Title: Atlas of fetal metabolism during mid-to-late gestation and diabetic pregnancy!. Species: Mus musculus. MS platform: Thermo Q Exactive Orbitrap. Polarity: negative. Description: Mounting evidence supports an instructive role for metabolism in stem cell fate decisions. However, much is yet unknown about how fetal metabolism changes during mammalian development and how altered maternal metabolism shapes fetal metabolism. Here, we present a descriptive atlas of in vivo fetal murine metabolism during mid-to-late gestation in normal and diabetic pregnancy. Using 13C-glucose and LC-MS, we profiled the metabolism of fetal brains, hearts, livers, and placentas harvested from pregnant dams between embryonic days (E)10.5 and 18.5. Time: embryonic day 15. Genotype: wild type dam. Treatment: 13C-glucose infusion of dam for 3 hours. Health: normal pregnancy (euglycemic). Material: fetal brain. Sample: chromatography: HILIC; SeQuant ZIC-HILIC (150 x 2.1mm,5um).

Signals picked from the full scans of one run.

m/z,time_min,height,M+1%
377.1405,2.83,3.9e4,-
199.0168,2.83,3.6e4,-
184.9878,2.83,3.5e4,-
172.0600,2.83,2.9e4,-
211.0362,2.83,2.6e4,-
188.0010,2.83,2.2e4,-
152.0338,2.83,1.8e4,-
209.0893,2.83,1.5e4,-
277.1184,2.83,1.4e4,-
411.0879,2.83,1.3e4,-
145.0238,2.89,2.6e4,-
258.1450,2.89,1.6e4,-
264.0900,2.89,1.6e4,-
174.9531,2.89,1.4e4,-
158.1171,2.89,1.4e4,-
162.0214,2.94,1.2e5,-
217.1180,2.94,1.1e5,14
192.0321,2.94,4.6e4,-
138.0544,2.94,2.4e4,-
164.0281,2.94,2.3e4,-
119.0698,2.94,2.1e4,-
186.1486,2.94,2.0e4,-
125.8987,2.94,1.3e4,-
218.9995,2.99,7.6e4,-
158.0443,2.99,6.7e4,-
197.9619,2.99,5.3e4,-
263.0430,2.99,3.8e4,-
397.1711,2.99,3.3e4,-
460.1919,2.99,2.8e4,-
133.9901,2.99,2.8e4,-
111.0070,2.99,2.4e4,-
284.0877,2.99,2.2e4,-
314.1344,2.99,1.8e4,-
89.0503,2.99,1.7e4,-
204.0322,2.99,1.7e4,-
136.9976,2.99,1.5e4,-
199.9587,2.99,1.4e4,-
95.0037,2.99,1.3e4,-
227.0660,3.05,1.9e5,12
290.0619,3.05,7.8e4,-
255.0876,3.05,3.8e4,-
704.3904,3.05,3.1e4,53
182.9446,3.05,3.0e4,-
152.0448,3.05,2.8e4,-
281.0882,3.05,2.7e4,-
160.0962,3.05,2.3e4,-
445.0766,3.05,2.3e4,-
249.0483,3.05,1.8e4,-
465.1969,3.05,1.7e4,-
265.0401,3.05,1.5e4,-
136.9897,3.05,1.5e4,-
203.0008,3.05,1.4e4,-
325.1061,3.05,1.4e4,-
204.0652,3.10,2.2e5,13
182.9348,3.10,1.1e5,-
436.1125,3.10,3.4e4,-
310.1145,3.10,3.3e4,-
252.0864,3.10,2.4e4,-
230.1383,3.10,2.0e4,-
282.1014,3.10,1.9e4,-
256.0761,3.10,1.6e4,-
100.0388,3.10,1.5e4,-
218.0058,3.10,1.3e4,-
446.1761,3.15,1.5e5,22
163.0700,3.15,8.5e4,13
223.0745,3.15,4.8e4,-
222.0759,3.15,2.4e4,-
292.1391,3.15,2.1e4,-
233.0756,3.15,1.8e4,-
297.9159,3.15,1.4e4,-
218.1457,3.15,1.4e4,-
438.1530,3.15,1.3e4,-
218.0657,3.20,6.0e4,-
182.0446,3.20,3.2e4,-
138.9398,3.20,2.1e4,-
186.0390,3.20,2.0e4,-
166.0601,3.20,2.0e4,-
320.8939,3.20,1.7e4,-
237.0538,3.20,1.7e4,-
157.0601,3.20,1.5e4,-
261.0427,3.20,1.5e4,-
422.0345,3.20,1.3e4,-
430.1926,3.20,1.3e4,-
281.0978,3.26,2.0e5,-
149.0452,3.26,4.5e4,-
259.0131,3.26,4.1e4,-
218.1882,3.26,3.2e4,-
140.9765,3.26,3.1e4,-
215.1024,3.26,3.1e4,-
256.0581,3.26,2.3e4,-
138.9859,3.26,2.1e4,-
218.0879,3.26,2.0e4,-
86.0232,3.26,1.8e4,-
265.1468,3.26,1.5e4,-
115.0020,3.31,1.1e5,-
322.0756,3.31,1.0e5,11
163.0166,3.31,8.8e4,-
218.1393,3.31,6.2e4,-
215.0661,3.31,5.9e4,23
132.0108,3.31,5.6e4,-
254.0790,3.31,4.1e4,-
456.2333,3.31,3.8e4,-
146.0805,3.31,3.6e4,-
459.1938,3.31,2.4e4,-
197.9564,3.31,2.4e4,-
208.0271,3.31,2.0e4,-
445.1980,3.31,2.0e4,-
218.1162,3.31,1.9e4,-
179.0335,3.31,1.8e4,-
379.1705,3.31,1.8e4,-
136.0058,3.31,1.8e4,-
77.0129,3.31,1.7e4,-
218.0807,3.31,1.6e4,-
236.0035,3.31,1.6e4,-
218.0579,3.31,1.5e4,-
218.0848,3.31,1.4e4,-
244.0986,3.31,1.3e4,-
240.0841,3.36,2.1e5,10
392.0670,3.36,1.6e5,14
212.0009,3.36,1.5e5,-
188.0549,3.36,8.0e4,-
400.0526,3.36,7.8e4,17
276.9304,3.36,5.7e4,-
262.0661,3.36,5.4e4,-
309.1113,3.36,4.9e4,-
298.9122,3.36,4.6e4,-
257.0767,3.36,4.0e4,-
451.1712,3.36,3.4e4,-
321.0792,3.36,2.7e4,-
232.9235,3.36,1.9e4,-
219.0997,3.36,1.8e4,-
171.0760,3.36,1.8e4,-
151.0056,3.36,1.8e4,-
410.0403,3.36,1.6e4,-
277.9301,3.36,1.3e4,-
182.8980,3.41,7.2e4,-
429.1891,3.41,6.8e4,-
180.0400,3.41,6.4e4,-
218.0695,3.41,4.4e4,-
182.9790,3.41,3.2e4,-
266.0883,3.41,2.9e4,-
207.0861,3.41,2.8e4,-
399.0563,3.41,1.9e4,-
344.1447,3.41,1.8e4,-
218.0769,3.41,1.7e4,-
195.0318,3.41,1.6e4,-
134.9714,3.41,1.5e4,-
194.9385,3.41,1.4e4,-
116.9268,3.47,1.1e5,-
180.0322,3.47,9.8e4,-
182.9558,3.47,9.8e4,-
73.0279,3.47,9.3e4,-
194.9045,3.47,7.7e4,-
88.0388,3.47,6.9e4,-
218.0172,3.47,4.5e4,-
218.0935,3.47,4.1e4,-
409.1811,3.47,3.0e4,-
182.9759,3.47,2.1e4,-
144.0285,3.52,6.7e4,-
243.1338,3.52,4.9e4,-
164.0008,3.58,1.8e5,-
408.1134,3.58,9.7e4,15
394.0906,3.58,4.2e4,-
243.0796,3.58,3.5e4,-
133.0593,3.58,2.5e4,-
250.9772,3.58,2.3e4,-
430.0946,3.58,1.8e4,-
218.0195,3.58,1.7e4,-
416.0988,3.58,1.6e4,-
178.9924,3.58,1.5e4,-
198.9528,3.63,7.9e4,-
210.9846,3.63,6.5e4,-
165.9917,3.63,6.3e4,-
181.0256,3.63,5.8e4,-
166.0232,3.63,4.6e4,-
106.9421,3.63,4.5e4,-
256.0926,3.63,4.5e4,-
370.9534,3.63,3.2e4,-
99.0070,3.63,2.6e4,-
103.9185,3.63,2.6e4,-
110.9741,3.63,2.2e4,-
203.1024,3.63,2.0e4,-
489.1002,3.63,2.0e4,-
184.9681,3.63,2.0e4,-
137.0340,3.63,1.9e4,-
120.9948,3.63,1.8e4,-
407.1090,3.63,1.8e4,-
165.0543,3.63,1.7e4,-
362.9678,3.63,1.7e4,-
122.0231,3.63,1.5e4,-
215.1275,3.63,1.4e4,-
134.0456,3.68,2.3e5,6
193.0806,3.68,1.6e5,-
183.0281,3.68,8.8e4,-
144.0649,3.68,5.8e4,-
400.0900,3.68,5.5e4,-
72.9915,3.68,2.9e4,-
227.9909,3.68,2.9e4,-
170.0190,3.68,2.7e4,-
378.0094,3.68,2.5e4,-
